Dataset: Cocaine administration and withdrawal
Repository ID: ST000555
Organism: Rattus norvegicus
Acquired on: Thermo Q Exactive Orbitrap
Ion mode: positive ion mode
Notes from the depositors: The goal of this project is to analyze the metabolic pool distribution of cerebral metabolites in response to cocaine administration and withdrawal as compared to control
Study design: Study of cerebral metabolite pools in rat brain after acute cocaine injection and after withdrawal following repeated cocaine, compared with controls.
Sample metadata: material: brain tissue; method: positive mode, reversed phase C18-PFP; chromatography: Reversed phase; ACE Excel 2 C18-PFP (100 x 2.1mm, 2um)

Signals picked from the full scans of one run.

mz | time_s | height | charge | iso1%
303.3 | 313 | 2.5e4 | - | -
219.2 | 313 | 3.0e4 | - | -
314.1 | 314 | 8.9e4 | - | -
167.1 | 314 | 7.1e4 | - | -
590.1 | 314 | 4.6e4 | 1 | 61
365.2 | 314 | 3.6e4 | 1 | 40
670.4 | 314 | 2.5e4 | - | -
618.6 | 314 | 2.4e4 | - | -
200.8 | 314 | 1.1e5 | - | -
332.1 | 314 | 1.0e5 | - | -
262.1 | 314 | 5.8e4 | - | -
737.6 | 314 | 4.6e4 | - | -
269.1 | 314 | 4.3e4 | - | -
255.3 | 314 | 4.1e4 | - | -
256.2 | 314 | 4.1e4 | - | -
270.3 | 314 | 4.0e4 | - | -
203.1 | 314 | 3.8e4 | - | -
171.2 | 314 | 3.2e4 | - | -
608.3 | 314 | 2.9e4 | - | -
609.4 | 314 | 2.8e4 | - | -
732.2 | 314 | 2.7e4 | - | -
550.4 | 314 | 2.5e4 | - | -
268.2 | 315 | 5.4e4 | - | -
329.3 | 315 | 7.4e4 | - | -
149.1 | 315 | 3.3e4 | - | -
880.5 | 315 | 3.1e4 | - | -
461.3 | 316 | 1.1e5 | 1 | 32
420.0 | 316 | 9.5e4 | 1 | 26
463.3 | 316 | 7.7e4 | - | -
445.3 | 316 | 6.7e4 | 1 | 39
388.1 | 316 | 5.6e4 | - | -
429.3 | 316 | 5.4e4 | - | -
388.9 | 316 | 5.2e4 | - | -
392.3 | 316 | 4.8e4 | - | -
209.3 | 316 | 4.4e4 | - | -
423.2 | 316 | 4.3e4 | 1 | 45
425.2 | 316 | 3.8e4 | - | -
450.1 | 316 | 3.8e4 | - | -
465.3 | 316 | 3.6e4 | - | -
478.2 | 316 | 3.5e4 | - | -
475.8 | 316 | 2.4e4 | - | -
646.1 | 316 | 4.5e4 | 1 | 58
422.2 | 316 | 3.6e4 | - | -
460.2 | 316 | 2.6e4 | - | -
280.1 | 316 | 6.3e4 | - | -
299.3 | 316 | 5.9e4 | - | -
655.2 | 316 | 5.3e4 | - | -
417.1 | 316 | 3.7e4 | - | -
654.3 | 316 | 3.5e4 | - | -
616.7 | 316 | 3.3e4 | - | -
714.2 | 316 | 3.2e4 | - | -
338.0 | 317 | 6.0e4 | - | -
255.2 | 317 | 4.8e4 | - | -
271.3 | 317 | 4.7e4 | - | -
191.2 | 317 | 3.7e4 | - | -
294.1 | 317 | 2.7e4 | - | -
296.0 | 317 | 2.4e4 | - | -
538.2 | 317 | 8.4e4 | 1 | 41
205.2 | 317 | 4.9e4 | - | -
387.3 | 317 | 3.8e4 | - | -
514.3 | 317 | 3.3e4 | 1 | 54
795.7 | 317 | 3.0e4 | - | -
555.4 | 317 | 2.9e4 | - | -
554.4 | 317 | 2.7e4 | - | -
343.2 | 317 | 2.6e4 | - | -
623.4 | 317 | 2.6e4 | - | -
910.6 | 317 | 2.6e4 | - | -
399.3 | 318 | 5.1e4 | - | -
691.5 | 318 | 3.2e4 | 1 | 63
643.4 | 318 | 3.1e4 | - | -
904.0 | 318 | 3.1e4 | - | -
311.3 | 318 | 2.6e4 | - | -
344.3 | 318 | 2.5e4 | - | -
174.2 | 318 | 2.5e4 | - | -
358.1 | 318 | 4.6e4 | - | -
234.1 | 318 | 3.9e4 | - | -
103.2 | 318 | 3.6e4 | - | -
227.2 | 318 | 3.1e4 | - | -
663.7 | 318 | 3.0e4 | - | -
640.5 | 318 | 2.5e4 | - | -
620.9 | 318 | 2.4e4 | - | -
105.0 | 319 | 8.9e4 | - | -
340.2 | 319 | 5.8e4 | - | -
308.1 | 319 | 3.6e4 | - | -
665.7 | 319 | 3.5e4 | - | -
669.1 | 319 | 3.4e4 | 1 | 57
204.2 | 319 | 3.3e4 | - | -
341.2 | 319 | 3.2e4 | - | -
664.6 | 319 | 2.9e4 | - | -
269.1 | 319 | 3.6e4 | - | -
345.3 | 319 | 3.6e4 | - | -
402.3 | 319 | 2.9e4 | - | -
401.4 | 319 | 4.8e4 | - | -
667.8 | 319 | 3.1e4 | - | -
686.3 | 319 | 2.9e4 | - | -
853.6 | 319 | 2.8e4 | - | -
657.6 | 319 | 2.4e4 | - | -
274.1 | 320 | 3.6e4 | - | -
607.6 | 320 | 3.0e4 | - | -
257.0 | 320 | 4.8e4 | - | -
881.9 | 320 | 3.7e4 | 1 | 69
719.4 | 320 | 3.3e4 | - | -
909.4 | 320 | 3.0e4 | - | -
818.4 | 320 | 2.9e4 | - | -
249.2 | 320 | 2.4e4 | - | -
101.2 | 321 | 1.1e5 | - | -
634.2 | 321 | 5.8e4 | - | -
160.3 | 321 | 4.4e4 | - | -
718.3 | 321 | 3.4e4 | - | -
88.2 | 321 | 3.2e4 | - | -
252.2 | 321 | 3.2e4 | - | -
264.2 | 321 | 3.1e4 | - | -
268.5 | 321 | 3.1e4 | - | -
639.6 | 321 | 3.0e4 | - | -
660.3 | 321 | 2.6e4 | - | -
661.5 | 321 | 2.6e4 | - | -
616.4 | 321 | 2.4e4 | - | -
608.2 | 321 | 8.6e4 | 1 | 57
167.1 | 321 | 8.0e4 | - | -
288.2 | 321 | 4.8e4 | - | -
635.3 | 321 | 4.6e4 | - | -
330.2 | 321 | 4.5e4 | - | -
357.3 | 321 | 4.4e4 | - | -
119.0 | 321 | 3.9e4 | - | -
293.1 | 321 | 3.8e4 | - | -
663.4 | 321 | 3.4e4 | - | -
440.3 | 321 | 3.0e4 | - | -
396.3 | 321 | 2.9e4 | - | -
352.2 | 321 | 2.8e4 | - | -
171.2 | 321 | 2.8e4 | - | -
662.4 | 321 | 2.6e4 | - | -
458.2 | 321 | 2.4e4 | - | -
304.1 | 322 | 1.1e5 | - | -
295.2 | 322 | 7.6e4 | - | -
309.3 | 322 | 5.4e4 | - | -
658.2 | 322 | 5.1e4 | 1 | 66
638.4 | 322 | 4.3e4 | - | -
305.2 | 322 | 4.0e4 | - | -
445.4 | 322 | 4.0e4 | - | -
95.7 | 322 | 4.0e4 | - | -
296.4 | 322 | 3.5e4 | - | -
606.2 | 322 | 2.9e4 | - | -
376.2 | 322 | 2.7e4 | - | -
395.3 | 322 | 2.7e4 | - | -
603.8 | 322 | 2.6e4 | - | -
906.1 | 322 | 2.6e4 | - | -
664.3 | 322 | 2.5e4 | - | -
355.3 | 322 | 2.5e4 | - | -
400.3 | 322 | 4.7e4 | - | -
312.3 | 322 | 4.3e4 | - | -
576.3 | 322 | 3.9e4 | - | -
356.2 | 322 | 3.0e4 | - | -
620.5 | 322 | 2.8e4 | - | -
318.2 | 322 | 2.7e4 | - | -
405.4 | 322 | 7.0e4 | - | -
488.3 | 322 | 5.5e4 | 1 | 41
444.4 | 322 | 5.0e4 | - | -
532.3 | 322 | 4.8e4 | - | -
254.0 | 323 | 8.0e4 | - | -
542.3 | 323 | 7.6e4 | 1 | 40
237.2 | 323 | 5.4e4 | - | -
500.3 | 323 | 4.4e4 | - | -
564.2 | 323 | 3.7e4 | - | -
630.2 | 323 | 3.6e4 | - | -
903.6 | 323 | 3.3e4 | - | -
470.3 | 323 | 2.6e4 | - | -
865.4 | 323 | 2.6e4 | - | -
534.1 | 323 | 1.0e5 | - | -
494.2 | 323 | 8.2e4 | 1 | 35
522.2 | 323 | 8.1e4 | - | -
469.9 | 323 | 7.1e4 | - | -
245.2 | 323 | 6.8e4 | - | -
501.3 | 323 | 6.5e4 | - | -
471.3 | 323 | 6.4e4 | - | -
460.5 | 323 | 5.4e4 | - | -
439.6 | 323 | 5.4e4 | - | -
246.1 | 323 | 4.9e4 | - | -
537.4 | 323 | 3.9e4 | - | -
550.2 | 323 | 3.6e4 | - | -
548.3 | 323 | 3.5e4 | - | -
342.4 | 323 | 2.4e4 | - | -
497.2 | 324 | 9.5e4 | - | -
228.4 | 324 | 6.0e4 | - | -
255.0 | 324 | 5.0e4 | - | -
464.3 | 324 | 4.4e4 | - | -
536.4 | 324 | 4.1e4 | - | -
549.2 | 324 | 3.7e4 | - | -
865.0 | 324 | 3.0e4 | - | -
831.4 | 324 | 2.8e4 | - | -
491.4 | 324 | 2.7e4 | - | -
518.5 | 324 | 2.5e4 | - | -
790.3 | 324 | 4.4e4 | - | -
818.0 | 324 | 3.8e4 | - | -
476.2 | 324 | 3.6e4 | - | -
301.1 | 324 | 3.5e4 | - | -
667.4 | 324 | 3.3e4 | - | -
614.4 | 324 | 2.9e4 | - | -
368.2 | 325 | 4.3e4 | - | -
659.3 | 325 | 4.0e4 | 1 | 53
373.3 | 325 | 3.2e4 | - | -
